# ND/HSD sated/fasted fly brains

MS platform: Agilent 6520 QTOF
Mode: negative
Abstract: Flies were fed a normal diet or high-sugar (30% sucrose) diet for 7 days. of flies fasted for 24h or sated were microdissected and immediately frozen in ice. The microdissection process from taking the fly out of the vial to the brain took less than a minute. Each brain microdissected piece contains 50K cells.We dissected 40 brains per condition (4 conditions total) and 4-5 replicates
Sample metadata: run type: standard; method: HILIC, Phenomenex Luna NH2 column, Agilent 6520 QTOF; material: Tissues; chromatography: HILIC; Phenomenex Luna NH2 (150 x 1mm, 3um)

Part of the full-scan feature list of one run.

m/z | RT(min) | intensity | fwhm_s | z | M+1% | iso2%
115.076 | 13.80 | 8.3e2 | 9 | - | - | -
196.904 | 13.80 | 6.7e2 | 15 | - | - | -
150.942 | 13.80 | 5.9e2 | 12 | - | - | -
294.889 | 13.82 | 6.7e2 | 6 | - | - | -
254.904 | 13.82 | 5.2e2 | 8 | - | - | -
293.892 | 13.83 | 8.4e2 | 23 | - | - | -
199.172 | 13.83 | 6.1e2 | 11 | - | - | -
311.901 | 13.83 | 5.6e2 | 11 | - | - | -
177.037 | 13.83 | 5.4e2 | 13 | - | - | -
285.100 | 13.85 | 1.2e3 | 53 | - | - | -
325.021 | 13.85 | 7.5e2 | 17 | - | - | -
270.933 | 13.88 | 8.9e2 | 12 | - | - | -
208.073 | 13.88 | 8.1e2 | 17 | - | - | -
230.918 | 13.88 | 5.7e2 | 7 | - | - | -
388.815 | 13.88 | 5.4e2 | 21 | - | - | -
233.044 | 13.90 | 6.0e2 | 15 | - | - | -
199.169 | 13.92 | 5.8e2 | 15 | - | - | -
272.881 | 13.92 | 5.2e2 | 19 | - | - | -
258.921 | 13.95 | 8.7e2 | 33 | - | - | -
199.172 | 13.95 | 5.6e2 | 17 | - | - | -
235.182 | 13.97 | 6.0e2 | 31 | - | - | -
249.030 | 13.98 | 1.0e3 | 9 | - | - | -
196.905 | 14.00 | 7.3e2 | 7 | - | - | -
176.927 | 14.00 | 6.2e2 | 20 | - | - | -
354.852 | 14.02 | 6.5e2 | 13 | - | - | -
192.954 | 14.03 | 1.0e3 | 44 | - | - | -
204.914 | 14.03 | 8.4e2 | 11 | - | - | -
98.952 | 14.03 | 8.1e2 | 35 | - | - | -
220.886 | 14.05 | 7.3e2 | 52 | - | - | -
253.022 | 14.05 | 7.3e2 | 11 | - | - | -
177.040 | 14.05 | 7.1e2 | 24 | - | - | -
312.900 | 14.05 | 5.0e2 | 7 | - | - | -
370.866 | 14.07 | 1.0e3 | 46 | - | - | -
227.201 | 14.07 | 5.4e2 | 28 | - | - | -
881.021 | 14.07 | 5.1e2 | 22 | - | - | -
330.902 | 14.10 | 6.4e2 | 10 | - | - | -
116.998 | 14.10 | 5.0e2 | 14 | - | - | -
294.891 | 14.12 | 8.6e2 | 23 | - | - | -
150.942 | 14.12 | 6.8e2 | 20 | - | - | -
958.970 | 14.12 | 5.3e2 | 18 | - | - | -
270.929 | 14.13 | 8.7e2 | 9 | - | - | -
983.999 | 14.13 | 7.2e2 | 23 | - | - | -
204.911 | 14.15 | 5.0e2 | 7 | - | - | -
193.053 | 14.17 | 8.5e2 | 29 | - | - | -
312.897 | 14.18 | 6.3e2 | 16 | - | - | -
120.039 | 14.18 | 5.9e2 | 13 | - | - | -
249.033 | 14.20 | 1.0e3 | 13 | - | - | -
173.077 | 14.20 | 5.8e2 | 40 | - | - | -
254.902 | 14.20 | 5.0e2 | 15 | - | - | -
230.914 | 14.27 | 7.0e2 | 33 | - | - | -
248.870 | 14.28 | 6.8e2 | 48 | - | - | -
235.181 | 14.30 | 7.4e2 | 5 | - | - | -
336.899 | 14.32 | 9.5e2 | 57 | - | - | -
220.885 | 14.33 | 6.7e2 | 28 | - | - | -
327.011 | 14.35 | 5.8e2 | 12 | - | - | -
112.984 | 14.35 | 4.9e2 | 17 | - | - | -
135.972 | 14.37 | 5.5e2 | 7 | - | - | -
365.887 | 14.38 | 5.8e2 | 9 | - | - | -
120.037 | 14.42 | 7.1e2 | 15 | - | - | -
807.988 | 14.42 | 6.6e2 | 24 | - | - | -
274.877 | 14.47 | 5.6e2 | 6 | - | - | -
272.880 | 14.47 | 5.2e2 | 14 | - | - | -
794.009 | 14.48 | 1.1e3 | 9 | - | - | -
956.969 | 14.48 | 1.1e3 | 16 | - | - | -
121.029 | 14.48 | 9.2e2 | 30 | - | - | -
706.992 | 14.48 | 7.7e2 | 7 | - | - | -
254.961 | 14.48 | 7.1e2 | 10 | - | - | -
881.020 | 14.48 | 6.4e2 | 11 | - | - | -
235.179 | 14.48 | 5.7e2 | 7 | - | - | -
212.910 | 14.50 | 8.4e2 | 45 | - | - | -
173.075 | 14.50 | 5.8e2 | 14 | - | - | -
249.032 | 14.55 | 1.2e3 | 29 | - | - | -
293.889 | 14.55 | 9.6e2 | 31 | - | - | -
176.983 | 14.55 | 8.9e2 | 51 | - | - | -
1031.981 | 14.55 | 5.2e2 | 53 | - | - | -
311.899 | 14.58 | 6.7e2 | 40 | - | - | -
253.017 | 14.60 | 7.0e2 | 6 | - | - | -
272.883 | 14.60 | 6.5e2 | 8 | - | - | -
199.169 | 14.60 | 6.2e2 | 23 | - | - | -
192.957 | 14.62 | 9.2e2 | 14 | - | - | -
339.029 | 14.62 | 6.0e2 | 16 | - | - | -
209.068 | 14.62 | 5.1e2 | 16 | - | - | -
312.987 | 14.63 | 5.5e2 | 6 | - | - | -
706.991 | 14.63 | 5.3e2 | 9 | - | - | -
442.866 | 14.63 | 5.1e2 | 9 | - | - | -
196.907 | 14.67 | 6.8e2 | 18 | - | - | -
294.887 | 14.70 | 9.9e2 | 40 | - | - | -
246.888 | 14.70 | 5.5e2 | 10 | - | - | -
195.048 | 14.72 | 8.3e2 | 56 | - | - | -
138.017 | 14.75 | 5.6e2 | 7 | - | - | -
253.025 | 14.77 | 6.1e2 | 5 | - | - | -
312.896 | 14.77 | 5.5e2 | 9 | - | - | -
227.199 | 14.77 | 5.2e2 | 10 | - | - | -
156.988 | 14.78 | 1.2e3 | 152 | - | - | -
366.885 | 14.80 | 8.9e2 | 12 | - | - | -
346.876 | 14.80 | 5.6e2 | 18 | - | - | -
190.898 | 14.80 | 5.2e2 | 52 | - | - | -
354.848 | 14.80 | 5.0e2 | 13 | - | - | -
258.921 | 14.82 | 1.1e3 | 38 | - | - | -
208.068 | 14.82 | 8.0e2 | 9 | - | - | -
